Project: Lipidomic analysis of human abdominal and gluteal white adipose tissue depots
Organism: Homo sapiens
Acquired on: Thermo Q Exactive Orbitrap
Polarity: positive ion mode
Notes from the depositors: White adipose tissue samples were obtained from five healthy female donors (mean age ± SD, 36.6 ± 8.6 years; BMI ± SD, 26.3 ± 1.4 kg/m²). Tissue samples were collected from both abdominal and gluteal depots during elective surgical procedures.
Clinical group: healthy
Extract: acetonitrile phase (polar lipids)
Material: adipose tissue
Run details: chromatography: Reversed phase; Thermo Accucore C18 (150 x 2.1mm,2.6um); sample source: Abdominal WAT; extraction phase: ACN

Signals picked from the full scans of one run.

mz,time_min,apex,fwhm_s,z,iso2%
905.7604,32.28,5.8e4,35,-,-
531.4090,32.28,5.0e4,11,-,-
426.2190,32.32,8.2e4,252,-,-
413.2386,32.32,5.3e4,50,-,-
852.7325,32.32,5.0e4,13,-,-
394.3025,32.37,2.4e5,1113,-,-
454.2936,32.37,1.1e5,1272,-,-
341.0943,32.37,6.8e4,172,-,-
849.7746,32.37,6.2e4,21,-,-
255.1961,32.37,5.6e4,24,-,-
616.8171,32.41,2.1e5,323,-,-
309.2048,32.41,2.1e5,943,-,-
625.8516,32.41,1.1e5,218,-,-
478.1794,32.41,8.1e4,685,-,-
846.4866,32.41,7.3e4,24,-,-
559.5183,32.41,6.8e4,24,-,-
265.1420,32.41,6.1e4,90,-,-
391.3418,32.41,5.8e4,32,-,-
879.7484,32.41,5.6e4,34,-,-
453.3264,32.45,1.8e5,1218,-,-
420.9690,32.45,1.2e5,271,-,-
551.5044,32.45,1.1e5,739,-,-
293.1736,32.45,9.6e4,515,-,-
624.9318,32.45,9.2e4,226,-,-
532.9004,32.45,6.6e4,138,-,-
311.9297,32.50,1.9e5,1183,-,-
777.8140,32.50,1.6e5,239,-,-
913.7881,32.50,1.1e5,167,-,-
541.4519,32.50,8.0e4,768,-,-
269.1368,32.50,7.8e4,213,-,-
464.8955,32.50,6.5e4,21,-,-
354.8951,32.54,3.9e5,318,-,-
626.8459,32.54,3.4e5,199,-,-
342.3738,32.54,1.6e5,462,-,-
281.1739,32.54,1.3e5,1154,-,-
845.8015,32.54,1.2e5,178,-,-
371.3274,32.54,8.4e4,573,-,-
365.1062,32.59,5.2e5,14,-,-
651.8681,32.59,4.8e5,22,-,-
896.7984,32.59,4.7e5,64,1,35
379.9174,32.59,4.7e5,247,-,-
299.1108,32.59,4.5e5,324,-,-
719.8555,32.59,4.1e5,22,-,-
964.7859,32.59,4.1e5,19,-,-
365.2780,32.59,3.7e5,14,-,-
1032.7730,32.59,3.5e5,11,-,-
765.8379,32.59,3.5e5,14,-,-
787.8428,32.59,3.4e5,19,-,-
731.8444,32.59,3.3e5,11,-,-
343.2959,32.59,3.1e5,342,-,-
855.8296,32.59,3.1e5,14,-,-
332.3319,32.59,3.0e5,566,1,-
697.8505,32.59,2.4e5,11,-,-
923.8169,32.59,2.3e5,14,-,-
340.3581,32.59,2.2e5,361,-,-
991.8055,32.59,2.1e5,14,-,-
1100.7611,32.59,2.0e5,16,-,-
417.3464,32.59,2.0e5,659,1,-
663.8563,32.59,1.8e5,11,-,-
294.2411,32.59,1.5e5,77,-,-
966.7851,32.59,1.5e5,16,-,-
479.2629,32.59,1.5e5,247,-,-
651.3364,32.59,1.5e5,173,-,-
1168.7488,32.59,1.3e5,11,-,-
311.2570,32.59,1.2e5,1261,-,-
258.1366,32.59,1.2e5,239,-,-
303.1583,32.59,1.1e5,138,-,-
623.3053,32.59,1.0e5,146,-,-
289.1782,32.59,8.8e4,654,-,-
291.1950,32.59,8.6e4,1094,-,-
319.2253,32.59,7.9e4,635,-,-
596.9006,32.63,5.0e5,11,-,-
460.9255,32.63,5.0e5,16,-,-
528.9131,32.63,4.9e5,11,-,-
474.9412,32.63,3.9e5,14,-,-
664.8880,32.63,3.9e5,11,-,-
873.3353,32.63,3.7e5,8,-,-
805.3478,32.63,3.7e5,8,-,-
542.9291,32.63,3.4e5,14,-,-
384.2083,32.63,3.3e5,16,-,-
392.9376,32.63,3.2e5,11,-,-
833.8257,32.63,3.2e5,11,-,-
732.8753,32.63,3.1e5,11,-,-
799.8320,32.63,3.0e5,14,-,-
867.8194,32.63,2.9e5,8,-,-
744.8458,32.63,2.8e5,11,-,-
812.8333,32.63,2.7e5,11,2,-
610.9163,32.63,2.6e5,14,-,-
901.8129,32.63,2.5e5,8,-,-
304.1550,32.63,2.4e5,37,-,-
678.9040,32.63,2.4e5,14,-,-
406.9535,32.63,2.4e5,16,-,-
814.8781,32.63,2.2e5,11,-,-
914.8151,32.63,2.2e5,8,-,-
800.8634,32.63,2.1e5,14,-,-
284.3318,32.63,2.0e5,16,-,-
746.8912,32.63,1.9e5,14,-,-
868.8537,32.63,1.9e5,11,-,-
778.8398,32.63,1.8e5,11,-,-
257.1367,32.63,1.8e5,30,-,-
936.8404,32.63,1.7e5,11,-,-
1059.7932,32.63,1.7e5,14,-,-
317.1156,32.63,1.6e5,19,-,-
882.8658,32.63,1.6e5,11,-,-
887.8400,32.63,1.5e5,8,-,-
261.1109,32.63,1.5e5,136,-,-
1127.7795,32.63,1.4e5,11,-,-
457.2775,32.63,1.3e5,14,-,-
331.2099,32.63,1.2e5,22,-,-
271.1887,32.63,1.2e5,24,-,-
1004.8267,32.63,1.1e5,11,-,-
301.1625,32.63,1.1e5,19,-,-
315.1787,32.63,1.0e5,30,-,-
362.2266,32.63,8.9e4,136,-,-
540.8910,32.63,8.7e4,11,-,-
629.5560,32.63,6.7e4,93,-,-
786.8264,32.68,3.8e5,11,-,-
854.8141,32.68,3.6e5,11,-,-
351.1001,32.68,3.4e5,128,1,-
880.8215,32.68,2.6e5,11,-,-
310.9134,32.68,2.5e5,11,-,-
259.1522,32.68,2.5e5,24,-,-
875.8126,32.68,2.5e5,8,-,-
807.8239,32.68,2.4e5,8,-,-
841.8170,32.68,2.3e5,8,-,-
255.9787,32.68,2.2e5,14,-,-
1058.7771,32.68,2.0e5,11,-,-
1048.7586,32.68,1.9e5,11,-,-
257.1478,32.68,1.8e5,11,-,-
909.8042,32.68,1.8e5,8,-,-
739.8367,32.68,1.7e5,11,-,-
255.2200,32.68,1.4e5,11,-,-
705.8432,32.68,1.2e5,11,-,-
1011.7866,32.68,1.1e5,8,-,-
257.1629,32.68,6.9e4,14,-,-
708.8218,32.73,4.3e5,14,-,-
272.9452,32.73,4.1e5,27,-,-
776.8092,32.73,4.0e5,14,-,-
844.7963,32.73,3.7e5,14,-,-
912.7835,32.73,3.0e5,14,-,-
408.9205,32.73,2.8e5,25,-,-
980.7713,32.73,2.3e5,14,-,-
399.1790,32.73,2.1e5,16,-,-
476.9084,32.73,2.1e5,25,-,-
340.9326,32.73,2.0e5,30,-,-
261.1315,32.73,9.8e4,14,-,-
884.8330,32.73,9.5e4,14,-,-
384.8578,32.73,9.1e4,22,-,-
439.1743,32.73,6.6e4,14,-,-
544.8958,32.77,2.0e5,22,1,-
612.8831,32.77,1.7e5,22,-,-
680.8702,32.77,1.4e5,19,-,-
748.8576,32.77,1.2e5,16,-,-
816.8453,32.77,1.1e5,16,-,-
314.0983,32.77,8.9e4,14,-,-
258.1109,32.77,7.7e4,16,-,-
952.8198,32.77,6.8e4,14,-,-
410.9173,32.77,3.3e4,16,-,-
714.7790,32.82,9.4e4,14,-,-
252.1603,32.82,7.9e4,35,-,-
588.8206,32.82,7.6e4,16,-,-
850.7527,32.82,6.8e4,14,-,-
782.7675,32.82,6.2e4,14,-,-
252.1239,32.82,6.1e4,30,-,-
918.7414,32.82,5.9e4,11,-,-
262.0850,32.82,3.6e4,11,-,-
398.8938,32.82,3.4e4,14,-,-
442.8282,32.86,2.1e5,19,-,-
510.8161,32.86,1.7e5,19,-,-
578.8037,32.86,1.3e5,16,-,-
550.8528,32.86,1.2e5,19,-,-
646.7901,32.86,1.1e5,16,-,-
618.8403,32.86,1.0e5,19,-,-
686.8269,32.86,8.1e4,16,-,-
754.8138,32.86,7.4e4,14,-,-
664.8229,32.86,5.9e4,25,-,-
822.8011,32.86,5.3e4,11,-,-
764.8352,32.86,4.8e4,14,-,-
655.8161,32.86,4.7e4,19,-,-
629.4011,32.86,4.0e4,19,-,-
426.8428,32.86,3.9e4,14,-,-
601.0508,32.86,3.8e4,55,-,-
255.0638,32.86,3.6e4,27,-,-
306.8527,32.91,3.3e5,22,-,-
374.8403,32.91,2.3e5,19,-,-
414.8775,32.91,1.7e5,19,-,-
482.8654,32.91,1.4e5,19,1,-
254.1395,32.91,1.2e5,41,-,-
560.8732,32.91,1.1e5,19,-,-
634.8191,32.91,8.3e4,27,-,-
628.8607,32.91,8.0e4,22,-,-
702.8048,32.91,6.4e4,16,-,-
652.7481,32.91,5.4e4,14,-,-
516.7728,32.91,5.3e4,16,-,-
770.7930,32.91,5.1e4,14,-,-
624.7969,32.91,4.7e4,16,-,-
322.8266,32.91,4.7e4,22,-,-
630.4019,32.91,4.4e4,52,-,-
673.4275,32.91,4.3e4,25,-,-
622.8967,32.91,4.3e4,35,3,-
692.7841,32.91,4.0e4,11,-,-
611.7902,32.91,3.8e4,22,-,-
584.7607,32.91,3.8e4,14,-,-
586.2081,32.91,3.8e4,30,-,-
579.0377,32.91,3.8e4,25,-,-
838.7802,32.91,3.8e4,11,-,-
638.2058,32.91,3.7e4,25,-,-
638.4061,32.91,3.5e4,27,-,-
726.4588,32.91,3.4e4,38,-,-
760.7693,32.91,3.4e4,11,-,-
647.2114,32.91,3.4e4,25,-,-
717.4534,32.91,3.3e4,52,-,-
744.0699,32.91,3.3e4,49,-,-
308.8484,32.91,3.2e4,16,-,-
664.6218,32.91,3.1e4,30,-,-
571.5325,32.91,3.1e4,33,-,-
454.9136,32.91,3.0e4,14,-,-
385.8742,32.91,3.0e4,16,-,-
458.8023,32.91,2.9e4,14,-,-
726.8618,32.91,2.9e4,25,-,-
522.9010,32.91,2.7e4,14,-,-
586.3763,32.91,2.7e4,66,-,-
268.1356,32.91,2.7e4,16,-,-
416.8743,32.91,2.5e4,14,-,-
341.9343,32.91,2.4e4,14,-,-
284.8708,32.95,2.5e5,25,-,-
424.8982,32.95,2.1e5,27,-,-
346.8895,32.95,1.7e5,25,1,16
492.8859,32.95,1.3e5,25,-,-
566.8302,32.95,1.2e5,22,-,-
404.8206,32.95,1.1e5,25,-,-
426.8026,32.95,9.2e4,19,-,-
488.8221,32.95,7.7e4,19,-,-
448.7848,32.95,6.8e4,19,-,-
556.8092,32.95,5.4e4,16,-,-
600.8836,32.95,4.8e4,60,3,-
640.7745,32.95,4.3e4,16,-,-
578.8707,32.95,4.2e4,46,-,-
735.2644,32.95,4.1e4,27,-,-
390.8143,32.95,3.8e4,16,-,-
708.7612,32.95,3.8e4,11,-,-
637.5721,32.95,3.8e4,77,3,-
776.7496,32.95,3.4e4,11,-,-
699.8417,32.95,3.3e4,36,-,-
691.2381,32.95,3.2e4,22,-,-
748.7982,32.95,3.1e4,14,-,-
317.8865,32.95,2.9e4,14,-,-
386.9263,32.95,2.8e4,16,-,-
440.8724,32.95,2.7e4,30,-,-
615.3915,32.95,2.6e4,41,3,-
673.8279,32.95,2.4e4,16,-,-
708.8488,32.95,2.4e4,41,-,-
508.8602,32.95,2.2e4,11,-,-
278.9017,33.00,1.6e5,30,-,-
498.8426,33.00,1.4e5,25,-,-
352.8461,33.00,1.0e5,27,-,-
504.7994,33.00,8.0e4,25,-,-
420.8346,33.00,7.8e4,22,-,-
572.7869,33.00,6.4e4,19,-,-
612.8237,33.00,5.9e4,19,-,-
270.9719,33.00,4.9e4,36,-,-
606.8667,33.00,4.6e4,22,-,-
630.2340,33.00,4.5e4,79,-,-
682.2321,33.00,4.2e4,30,-,-
593.5458,33.00,3.8e4,44,-,-
680.8108,33.00,3.7e4,22,-,-
645.0771,33.00,3.6e4,38,-,-
674.8547,33.00,3.4e4,16,-,-
659.7522,33.00,3.3e4,112,-,-
618.7797,33.00,3.2e4,25,-,-
524.7728,33.00,3.2e4,16,-,-
528.8580,33.00,3.0e4,11,-,-
686.7671,33.00,2.9e4,11,-,-
460.8705,33.00,2.8e4,14,-,-
300.8448,33.00,2.8e4,25,-,-
752.6740,33.00,2.6e4,44,-,-
318.9387,33.00,2.5e4,27,-,-
494.7780,33.00,2.4e4,11,-,-
286.8667,33.00,2.2e4,16,-,-
262.8888,33.04,2.0e5,38,-,-
436.8113,33.04,1.2e5,30,-,-
382.8384,33.04,1.0e5,30,-,-
544.8365,33.04,7.0e4,27,-,-
330.8638,33.04,5.7e4,33,-,-
538.8794,33.04,5.1e4,27,-,-
578.7434,33.04,4.1e4,16,-,-
510.7555,33.04,4.1e4,22,-,-
608.2213,33.04,3.9e4,55,3,-
717.6536,33.04,3.7e4,33,-,-
620.5954,33.04,3.6e4,22,-,-
690.8341,33.04,3.5e4,38,-,-
404.8080,33.04,3.2e4,19,-,-
446.8288,33.04,3.0e4,33,-,-
696.7884,33.04,2.8e4,27,-,-
280.8990,33.04,2.7e4,27,-,-
622.7301,33.04,2.7e4,33,3,-
384.7971,33.04,2.6e4,104,-,-
624.7363,33.04,2.4e4,16,-,-
608.0539,33.04,2.3e4,22,-,-
452.7853,33.04,2.3e4,22,-,-
476.8488,33.09,8.9e4,30,-,-
470.8922,33.09,7.9e4,41,-,-
482.8053,33.09,5.0e4,36,-,-
550.7929,33.09,4.5e4,22,-,-
634.7575,33.09,3.8e4,41,-,-
615.5590,33.09,3.4e4,79,3,-
593.3789,33.09,2.9e4,114,3,-
702.7446,33.09,2.5e4,14,-,-
584.6988,33.09,2.5e4,11,-,-
322.9344,33.09,2.4e4,30,-,-
590.8275,33.09,2.3e4,38,-,-
496.7715,33.09,2.1e4,16,-,-
303.9031,33.09,1.7e4,22,-,-
402.9038,33.13,1.2e5,68,-,-
408.8611,33.13,7.9e4,38,-,-
540.7350,33.13,3.2e4,25,-,-
735.0634,33.13,2.6e4,41,-,-
562.7170,33.13,2.4e4,19,-,-
488.7735,33.13,2.4e4,16,-,-
761.4791,33.13,2.2e4,47,-,-
300.8356,33.13,1.9e4,41,-,-
346.8414,33.18,9.3e4,66,-,-
381.8995,33.18,4.3e4,49,-,-
414.8179,33.18,4.1e4,30,-,-
674.7931,33.18,3.0e4,38,-,-
420.9016,33.18,2.8e4,44,-,-
518.7527,33.18,2.6e4,38,-,-
458.8612,33.18,2.5e4,30,-,-
659.5856,33.18,2.4e4,27,-,-
680.7474,33.18,2.2e4,52,-,-
420.7848,33.23,7.1e4,49,-,-
326.9861,33.23,5.7e4,66,-,-
398.8029,33.23,5.3e4,49,-,-
566.7702,33.23,4.8e4,57,-,-
400.9302,33.23,3.8e4,47,-,-
600.8508,33.23,2.8e4,52,-,-
340.8735,33.23,2.4e4,27,-,-
572.7265,33.23,2.3e4,30,-,-
344.2807,33.23,2.0e4,25,-,-
360.2392,33.23,1.7e4,19,-,-
430.7942,33.27,9.4e4,74,-,-
300.0251,33.27,4.8e4,60,-,-
284.9389,33.27,4.1e4,66,-,-
357.9560,33.27,3.1e4,79,-,-
266.9282,33.27,3.0e4,95,-,-
417.8482,33.27,2.8e4,52,-,-
360.8936,33.27,2.7e4,25,-,-
341.8623,33.27,2.5e4,85,-,-
761.6800,33.27,2.5e4,38,-,-
279.0331,33.27,2.3e4,74,-,-
394.9738,33.27,2.3e4,41,-,-
284.2230,33.27,2.2e4,19,-,-
257.9780,33.27,1.9e4,25,-,-
668.8376,33.27,1.7e4,25,-,-
334.9158,33.32,1.2e5,79,1,17
538.8189,33.32,5.1e4,49,-,-
307.9550,33.32,4.5e4,71,-,-
358.8831,33.32,2.9e4,57,-,-
376.8213,33.32,2.7e4,77,-,-
280.9941,33.32,2.7e4,47,-,-
522.8403,33.32,2.7e4,57,-,-
612.7588,33.32,2.5e4,101,-,-
373.9694,33.32,2.5e4,44,-,-
668.7768,33.32,2.3e4,38,-,-
371.8660,33.32,1.9e4,36,-,-
532.8624,33.36,4.7e4,71,-,-
313.9114,33.36,4.6e4,52,-,-
316.9295,33.36,2.5e4,55,-,-
436.8798,33.36,2.5e4,36,-,-
530.8888,33.36,2.2e4,30,-,-
414.8972,33.36,2.2e4,36,-,-
527.8348,33.36,2.0e4,60,-,-
594.8332,33.36,1.9e4,38,-,-
332.9416,33.36,1.8e4,19,-,-
376.8721,33.41,2.8e4,71,-,-
484.8954,33.41,2.2e4,93,-,-
403.8331,33.45,4.8e4,71,-,-
628.7405,33.45,3.1e4,66,-,-
315.9089,33.45,2.8e4,87,-,-
459.8482,33.45,2.6e4,57,-,-
338.9250,33.45,2.4e4,27,-,-
616.7669,33.45,2.3e4,44,-,-
354.9378,33.45,2.2e4,52,-,-
314.2333,33.45,2.1e4,55,-,-
691.2388,33.45,2.0e4,16,-,-
544.4256,33.45,2.0e4,55,-,-
531.8552,33.45,1.9e4,22,-,-
395.9031,33.45,1.9e4,14,-,-
261.2223,33.45,1.7e4,19,-,-
644.9098,33.50,3.7e4,55,3,-
486.8088,33.50,3.2e4,66,-,-
264.9674,33.50,2.5e4,93,-,-
351.9871,33.50,2.2e4,38,-,-
463.8909,33.50,2.0e4,41,-,-
526.8470,33.50,1.8e4,22,-,-
456.9445,33.55,4.0e4,60,-,-
370.9158,33.55,2.7e4,87,-,-
354.8859,33.55,2.6e4,49,-,-
684.7544,33.55,2.4e4,60,-,-
436.9299,33.55,2.2e4,57,-,-
